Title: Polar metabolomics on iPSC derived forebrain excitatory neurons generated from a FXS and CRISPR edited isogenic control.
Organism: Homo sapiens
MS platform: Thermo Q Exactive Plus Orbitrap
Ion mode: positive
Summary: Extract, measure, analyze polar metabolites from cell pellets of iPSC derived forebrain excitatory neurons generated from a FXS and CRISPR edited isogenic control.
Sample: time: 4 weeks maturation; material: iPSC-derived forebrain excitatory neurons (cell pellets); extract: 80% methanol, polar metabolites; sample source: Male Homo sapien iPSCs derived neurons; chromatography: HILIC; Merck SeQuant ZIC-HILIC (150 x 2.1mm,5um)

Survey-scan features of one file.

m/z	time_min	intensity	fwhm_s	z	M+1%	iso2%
84.045	5.93	6.1e4	41	-	-	-
318.079	5.93	6.0e4	12	-	-	-
710.274	5.95	2.8e5	10	-	-	-
132.121	5.95	1.8e5	48	-	-	-
280.139	5.95	1.6e5	14	-	-	-
143.118	5.95	8.4e4	9	-	-	-
144.081	5.98	4.3e5	16	-	-	-
302.114	5.98	2.4e5	26	-	-	-
170.060	5.98	2.1e5	16	-	-	-
781.249	5.98	2.0e5	11	-	-	-
212.084	5.98	1.3e5	9	-	-	-
164.092	5.98	1.1e5	17	-	-	-
120.066	5.98	1.0e5	22	-	-	-
169.134	5.98	9.0e4	46	-	-	-
143.073	5.98	8.4e4	13	-	-	-
191.093	5.98	4.9e4	39	-	-	-
111.092	6.00	4.1e5	46	-	-	-
132.081	6.00	3.6e5	17	-	-	-
521.169	6.00	3.0e5	34	-	-	-
543.150	6.00	2.0e5	9	-	-	-
141.066	6.00	2.0e5	68	-	-	-
102.055	6.00	1.9e5	17	-	-	-
134.118	6.00	1.8e5	33	-	-	-
149.082	6.00	1.5e5	52	-	-	-
186.124	6.00	1.2e5	52	-	-	-
200.164	6.00	1.1e5	19	-	-	-
803.230	6.00	1.1e5	6	-	-	-
189.087	6.00	9.8e4	12	-	-	-
206.094	6.00	9.2e4	12	-	-	-
135.092	6.00	9.0e4	53	-	-	-
170.118	6.00	8.0e4	16	-	-	-
151.087	6.00	7.7e4	42	-	-	-
168.113	6.00	7.5e4	49	-	-	-
291.070	6.00	7.1e4	12	-	-	-
128.090	6.00	6.8e4	33	-	-	-
273.159	6.00	5.1e4	10	-	-	-
191.081	6.00	4.1e4	28	-	-	-
166.134	6.00	3.7e4	19	-	-	-
163.098	6.02	1.6e5	43	-	-	-
216.066	6.02	1.6e5	79	-	-	-
